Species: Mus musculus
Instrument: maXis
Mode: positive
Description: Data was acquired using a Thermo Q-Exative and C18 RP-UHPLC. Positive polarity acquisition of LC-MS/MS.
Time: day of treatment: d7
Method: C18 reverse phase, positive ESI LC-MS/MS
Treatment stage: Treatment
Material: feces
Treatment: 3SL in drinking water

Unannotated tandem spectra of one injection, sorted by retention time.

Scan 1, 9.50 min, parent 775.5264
115.073	340
117.088	601
175.128	519
233.167	537
313.190	368
331.199	371
389.239	974
447.279	796
448.282	334
505.320	675
563.362	999
564.368	346
621.402	810
679.441	531
737.479	365
751.471	392
751.807	530
752.141	590

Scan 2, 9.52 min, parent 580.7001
99.078	25
117.083	36
262.855	21
331.189	24
373.224	28
389.235	40
419.242	23
424.255	20
425.253	25
452.255	22
453.783	23
477.284	22
491.296	28
505.313	28
511.816	25
539.258	20
578.340	19
580.699	999

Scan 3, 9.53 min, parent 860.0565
117.089	22
157.096	15
157.113	12
175.126	13
433.268	16
447.276	18
478.294	13
563.352	14
593.365	17
651.414	17
652.409	13
800.830	14
805.505	13
814.845	14
815.495	17
858.182	13
858.545	18
860.057	999

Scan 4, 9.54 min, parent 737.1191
117.085	19
133.080	19
175.124	18
177.101	17
233.163	20
350.165	18
359.707	15
393.187	17
403.227	13
439.257	13
475.274	14
504.306	15
541.315	14
549.338	15
563.329	17
734.761	15
735.115	19
737.119	999

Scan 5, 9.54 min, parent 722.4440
133.080	22
144.070	14
388.225	17
410.234	13
446.254	12
482.296	13
512.297	12
609.353	16
639.362	14
673.420	16
673.745	23
674.075	16
674.421	15
702.435	16
719.418	21
720.420	15
720.742	21
722.445	999

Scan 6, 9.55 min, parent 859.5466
117.088	29
186.113	21
233.161	20
343.196	18
361.199	18
447.270	25
505.319	21
622.394	19
767.473	20
795.509	16
800.153	22
800.806	26
814.819	33
815.169	56
815.492	31
815.837	25
816.175	18
859.547	999

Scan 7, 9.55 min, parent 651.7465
115.070	509
117.087	440
233.161	579
363.180	999
389.233	553
396.221	649
396.721	370
425.240	581
447.275	786
454.775	387
483.283	407
505.312	474
541.811	442
629.388	392
629.723	461
649.060	424
649.396	470
649.723	431

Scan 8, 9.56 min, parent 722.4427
89.055	15
117.086	19
359.203	15
361.196	12
389.201	13
405.226	14
419.242	18
439.263	13
505.303	15
579.335	12
668.388	20
673.744	13
686.652	14
702.753	15
719.423	12
719.755	17
720.082	17
722.442	999

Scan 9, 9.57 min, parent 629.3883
89.056	25
108.080	20
117.086	28
177.103	22
319.161	19
380.228	20
381.213	23
389.231	40
410.232	19
419.245	23
435.230	27
447.272	21
453.270	26
463.268	24
468.275	30
626.699	19
627.871	75
629.387	999

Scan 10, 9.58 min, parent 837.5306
117.084	13
118.091	12
175.126	24
179.106	19
389.232	23
447.268	12
607.371	13
621.390	21
665.406	14
723.448	20
737.461	16
785.470	13
786.144	14
795.483	12
814.828	12
815.498	14
815.819	12
837.530	999

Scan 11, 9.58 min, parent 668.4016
157.110	45
177.109	42
302.158	41
349.163	46
388.218	43
389.227	51
402.235	42
429.254	42
447.267	80
447.768	44
503.291	55
505.288	69
523.289	48
534.323	50
644.063	131
644.398	132
644.732	146
668.401	999

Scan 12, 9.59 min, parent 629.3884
117.048	13
133.077	18
137.099	17
157.115	15
233.161	13
331.192	18
352.197	15
375.221	18
381.220	15
389.231	33
391.209	15
447.272	25
505.307	46
563.346	19
579.331	13
621.384	16
627.874	38
629.388	999

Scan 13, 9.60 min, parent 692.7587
403.230	18
405.223	26
453.262	17
461.262	18
468.271	18
477.278	25
555.333	17
609.350	24
644.059	26
644.395	29
644.733	18
681.406	24
690.071	27
690.427	29
690.744	24
690.931	19
691.079	26
692.758	999

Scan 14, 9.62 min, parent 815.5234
117.086	15
175.125	7
186.114	9
233.163	11
244.151	8
389.235	14
445.254	8
447.272	14
505.309	16
506.320	11
563.352	18
621.390	11
737.464	14
738.484	8
770.808	8
771.144	11
771.477	8
815.524	999

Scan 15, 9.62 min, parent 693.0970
115.070	12
117.086	13
133.079	15
151.077	14
173.092	13
219.128	10
333.175	20
405.224	11
483.283	13
487.309	10
579.346	12
637.385	10
644.061	11
675.901	10
681.398	12
690.430	13
690.947	12
693.095	999

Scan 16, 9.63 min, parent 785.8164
115.069	23
133.079	23
144.072	25
166.080	17
396.228	16
432.249	18
447.255	25
448.233	19
475.287	21
484.764	16
505.799	17
708.434	19
731.779	17
732.754	18
737.120	19
738.784	18
783.785	31
785.817	999

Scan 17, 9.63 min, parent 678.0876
133.081	23
157.111	31
177.104	22
303.185	26
389.235	27
463.265	30
497.799	25
521.311	23
629.391	25
629.726	45
630.057	24
675.400	64
675.649	40
675.736	40
675.906	91
676.058	23
676.151	48
678.086	999

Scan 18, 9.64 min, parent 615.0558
313.189	14
347.185	15
359.208	12
375.214	11
380.255	13
389.233	44
391.218	18
402.737	12
409.248	15
417.246	18
446.267	18
447.275	26
463.266	12
475.290	14
504.801	12
505.310	23
613.371	15
615.055	999

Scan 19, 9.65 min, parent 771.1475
99.077	20
108.082	18
177.105	34
403.230	34
410.245	22
418.233	21
447.259	17
483.281	28
584.355	21
619.888	19
707.773	18
711.431	19
716.793	23
717.102	23
722.117	27
751.792	18
769.452	27
771.147	999

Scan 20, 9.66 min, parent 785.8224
117.088	24
133.082	30
144.071	45
188.102	22
349.174	25
424.256	23
437.227	28
484.265	24
667.390	29
681.414	31
731.450	23
732.120	22
738.755	25
741.456	42
741.795	26
742.131	23
783.467	24
785.822	999

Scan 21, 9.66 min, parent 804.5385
117.087	712
157.114	395
175.126	602
186.118	347
233.166	313
313.187	334
331.197	291
389.236	740
447.275	999
448.273	346
505.317	706
506.322	368
563.354	882
621.395	470
679.436	629
737.469	375
756.470	479
800.493	312

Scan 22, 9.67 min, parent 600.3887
89.059	18
97.065	16
117.088	32
313.189	14
331.200	16
380.738	14
389.241	42
419.254	16
424.256	16
447.284	33
453.287	21
482.299	22
505.327	19
506.338	17
511.318	18
561.347	14
584.363	18
600.388	999

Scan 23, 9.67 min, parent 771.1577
87.042	16
117.088	15
144.074	28
177.106	22
447.766	23
498.294	15
549.336	16
584.860	15
593.376	16
600.855	20
711.440	20
717.122	19
717.451	20
722.454	16
722.794	28
724.446	18
727.122	19
771.158	999

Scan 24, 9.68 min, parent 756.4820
99.077	13
115.071	15
175.127	12
313.187	14
395.238	12
405.237	14
425.242	13
432.256	14
468.283	12
476.286	17
695.440	17
702.435	13
702.777	12
707.459	18
707.789	23
708.119	19
708.465	13
756.482	999

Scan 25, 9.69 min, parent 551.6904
80.947	58
87.044	60
175.127	57
188.064	82
255.045	58
278.028	53
319.160	53
321.181	51
345.230	52
364.152	53
369.192	53
380.740	57
385.144	78
389.239	83
409.250	56
447.276	109
448.279	64
551.690	999

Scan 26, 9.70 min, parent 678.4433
115.075	10
117.089	9
177.109	9
233.169	11
363.191	12
389.245	19
409.262	13
447.288	13
460.293	10
483.299	12
505.326	12
549.340	9
563.366	17
595.359	10
642.398	10
654.395	9
675.687	8
678.443	999

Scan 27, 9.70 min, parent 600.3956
117.087	21
233.173	15
322.197	18
331.203	16
351.222	15
366.223	15
389.244	26
395.245	14
400.244	16
405.237	18
424.267	16
438.792	14
448.291	15
477.293	35
505.323	17
563.366	17
593.375	26
600.395	999

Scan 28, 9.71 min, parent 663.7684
87.042	12
108.086	13
117.089	19
157.100	10
351.219	10
388.240	10
389.242	10
433.272	12
438.281	10
447.286	18
461.286	18
491.310	11
549.356	16
563.369	11
595.365	11
607.398	11
631.393	11
663.767	999

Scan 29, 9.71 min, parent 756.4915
133.083	33
165.096	13
175.130	14
339.186	14
349.177	15
389.238	13
432.763	14
433.750	14
435.251	13
468.294	14
490.302	13
498.295	15
526.833	15
585.369	14
702.453	14
708.130	13
723.210	14
756.491	999

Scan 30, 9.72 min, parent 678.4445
117.090	10
305.152	13
313.194	9
331.204	14
380.246	16
389.244	18
396.235	11
425.255	10
447.288	13
454.284	12
454.781	10
505.329	16
512.312	15
541.844	11
563.371	16
621.413	10
653.402	11
678.444	999

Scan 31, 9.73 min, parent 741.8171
115.072	15
133.084	16
166.088	12
403.241	13
435.246	13
454.283	16
490.306	12
495.262	12
497.319	13
505.320	13
563.370	13
581.349	14
607.397	12
688.106	21
693.113	19
693.455	19
739.471	15
741.818	999

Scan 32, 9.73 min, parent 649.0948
108.086	26
117.091	22
175.131	15
233.173	15
380.236	18
389.251	22
391.226	19
419.259	15
447.290	28
468.291	17
477.300	15
482.310	13
505.328	15
535.342	14
621.401	15
631.653	17
647.423	14
649.093	999

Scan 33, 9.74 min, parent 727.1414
115.072	15
347.202	17
359.229	14
389.238	16
391.225	17
396.235	15
439.269	18
449.262	14
454.280	26
537.321	14
673.096	15
678.446	25
678.780	17
689.923	16
695.440	15
724.106	19
724.458	14
727.143	999

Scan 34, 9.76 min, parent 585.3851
117.090	25
375.227	34
389.249	31
390.255	15
409.261	21
431.263	21
433.269	43
438.283	15
467.799	20
505.331	24
506.327	18
545.364	15
562.695	15
563.376	14
581.932	14
583.876	45
585.386	999

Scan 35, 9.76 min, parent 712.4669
99.079	21
115.076	20
117.089	16
367.213	17
374.217	16
391.221	24
410.248	25
449.265	20
505.317	16
663.433	35
663.763	26
664.094	40
664.438	21
709.452	16
709.786	16
710.216	24
710.474	17
712.466	999

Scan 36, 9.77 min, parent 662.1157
331.206	528
342.717	422
374.223	428
377.211	430
389.246	963
403.239	406
432.261	495
433.267	402
447.286	721
461.778	481
493.292	374
505.328	629
563.363	620
609.370	694
621.408	514
658.756	999
659.096	906
659.428	678

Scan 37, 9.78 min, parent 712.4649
89.059	17
99.079	15
133.085	17
303.171	15
418.250	15
433.265	15
446.275	19
475.292	16
477.294	15
658.074	16
663.755	24
664.098	15
709.455	25
709.771	19
709.970	20
710.458	28
710.730	17
712.464	999

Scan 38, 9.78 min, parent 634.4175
117.089	17
175.129	17
233.171	16
313.201	14
347.195	14
387.228	13
389.241	28
391.224	15
417.263	16
447.287	21
521.320	14
621.408	17
631.391	24
631.650	35
631.733	15
631.896	46
632.396	22
634.416	999

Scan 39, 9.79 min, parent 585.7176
117.090	23
317.186	23
331.197	20
373.739	23
380.749	16
431.267	21
433.276	21
438.272	28
447.282	20
503.320	16
505.325	25
549.347	20
558.005	20
563.374	22
581.302	16
584.120	21
585.716	999

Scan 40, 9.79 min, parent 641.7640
117.090	403
175.132	464
371.230	417
380.241	477
381.226	537
389.242	617
391.224	505
409.259	498
410.253	741
410.756	377
438.275	383
438.778	419
439.272	752
447.286	999
468.293	424
525.326	547
526.331	437
623.393	409

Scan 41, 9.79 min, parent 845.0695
117.089	13
186.121	14
233.171	13
389.244	26
447.283	32
505.323	16
563.361	14
621.408	15
790.176	37
790.512	51
790.843	40
791.186	27
791.526	12
841.563	13
842.238	12
842.562	24
843.551	42
845.069	999

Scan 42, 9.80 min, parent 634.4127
186.120	12
313.197	13
330.195	13
331.200	11
347.198	15
371.226	13
389.243	39
405.243	14
447.279	24
448.290	13
505.323	19
563.364	11
579.358	14
631.649	23
631.898	17
632.134	12
632.393	13
634.413	999

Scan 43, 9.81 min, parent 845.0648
186.118	17
389.242	22
447.280	22
505.326	13
563.360	13
621.404	18
622.404	15
679.451	14
737.491	12
790.170	32
790.507	45
790.834	25
791.173	20
796.532	16
841.560	14
842.236	18
843.553	52
845.065	999

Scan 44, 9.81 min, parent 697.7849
117.089	20
157.118	16
363.198	11
388.237	14
395.241	16
405.236	13
419.249	12
446.278	13
449.266	22
453.280	14
477.292	11
504.316	12
649.084	17
649.426	25
653.411	14
668.168	12
679.181	13
697.785	999

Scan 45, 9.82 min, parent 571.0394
117.089	15
184.886	15
233.165	15
313.190	16
327.218	15
331.201	22
389.242	30
408.249	16
409.261	25
447.280	46
467.288	16
496.815	15
504.315	15
505.319	26
563.362	30
563.483	15
564.368	22
571.039	999

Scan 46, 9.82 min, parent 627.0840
186.121	426
331.198	442
375.226	442
388.234	760
389.242	879
405.238	642
409.255	571
417.259	804
417.754	606
446.274	951
447.280	999
463.280	433
467.796	469
475.291	763
496.318	425
505.328	471
545.354	498
624.020	496

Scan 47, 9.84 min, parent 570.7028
115.074	31
117.086	17
255.155	17
313.193	23
314.190	18
331.199	23
389.242	27
390.232	22
409.260	34
438.271	25
447.283	42
448.282	18
467.808	15
496.318	21
505.321	23
506.323	15
563.360	55
570.703	999

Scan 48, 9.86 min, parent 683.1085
117.088	27
233.168	10
330.191	12
347.193	12
389.238	14
395.239	13
405.233	14
419.253	12
435.244	15
439.270	12
447.282	13
477.293	12
505.322	12
535.333	13
563.362	14
634.403	11
668.433	12
683.108	999

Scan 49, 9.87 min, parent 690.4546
117.089	999
133.084	549
173.094	745
338.186	523
396.227	792
421.233	528
432.262	514
454.272	573
454.768	507
483.290	483
541.334	460
570.343	481
634.071	542
634.406	643
668.426	575
687.763	664
688.097	598
688.432	617

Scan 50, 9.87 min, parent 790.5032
188.100	24
373.214	35
390.216	36
424.265	25
438.265	26
505.307	26
657.385	23
697.425	28
697.774	23
731.163	24
732.150	25
741.460	35
746.143	64
746.473	100
746.802	27
747.136	58
787.175	23
790.505	999

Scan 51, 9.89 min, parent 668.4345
99.080	17
117.088	16
157.118	13
303.172	18
359.210	15
361.209	15
389.243	39
395.243	14
405.233	19
435.246	15
447.282	21
505.321	17
507.295	14
526.315	16
619.404	16
621.400	22
651.414	13
668.433	999

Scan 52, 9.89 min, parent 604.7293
108.081	30
117.089	19
157.118	17
175.126	18
186.120	19
233.179	17
351.207	18
375.229	30
389.240	40
433.268	16
434.263	19
447.283	43
491.304	25
496.315	18
505.325	22
563.362	27
564.369	20
604.726	999

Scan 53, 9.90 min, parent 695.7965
117.090	207
175.129	163
313.195	171
380.236	271
389.240	186
447.281	308
479.273	172
505.323	214
563.361	317
621.403	188
653.393	228
679.444	164
692.107	412
692.439	583
692.773	999
693.108	447
693.436	218
693.783	175

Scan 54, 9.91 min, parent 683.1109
115.073	13
175.129	19
377.205	9
380.234	9
389.243	10
403.241	12
432.260	9
435.247	9
447.284	11
461.278	12
490.302	9
505.323	9
519.320	12
621.409	14
622.411	10
679.445	10
680.443	11
683.112	999

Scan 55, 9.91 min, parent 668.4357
117.087	12
133.082	11
175.128	14
351.223	11
375.229	13
380.737	9
389.239	12
391.220	10
410.243	10
438.278	14
447.286	16
468.289	11
482.295	9
505.328	16
563.363	16
607.398	9
621.404	16
668.436	999

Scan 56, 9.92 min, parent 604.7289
117.089	15
184.880	9
303.170	10
317.179	9
331.209	9
373.231	9
389.242	15
402.250	15
433.267	19
447.286	19
489.321	9
491.313	20
505.324	11
506.337	10
526.332	9
563.369	13
564.365	9
604.728	999

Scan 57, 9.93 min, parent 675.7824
117.088	451
151.080	596
157.101	557
175.129	582
233.169	388
374.218	466
380.239	404
389.242	613
403.241	639
432.262	640
435.245	518
438.280	559
447.284	999
461.278	402
493.288	460
496.318	391
519.322	394
673.757	396

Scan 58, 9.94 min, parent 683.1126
117.089	11
151.084	9
313.191	11
389.245	12
432.256	12
432.761	8
438.279	8
447.283	13
461.284	8
461.782	11
467.296	8
490.296	9
505.327	11
519.322	9
563.368	14
621.404	14
679.446	16
683.113	999

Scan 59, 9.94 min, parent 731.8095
87.041	13
157.119	21
175.129	11
391.219	13
403.240	12
405.239	20
468.293	12
497.309	14
504.312	14
565.347	11
635.397	11
651.415	15
677.772	12
682.774	26
683.108	29
683.441	19
683.786	12
731.810	999

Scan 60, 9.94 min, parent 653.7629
108.084	19
115.072	12
117.088	23
133.085	12
347.199	15
389.246	17
405.237	12
409.267	16
438.282	13
446.275	16
447.286	29
463.278	14
475.296	15
503.305	15
505.327	16
621.407	15
651.052	12
653.762	999
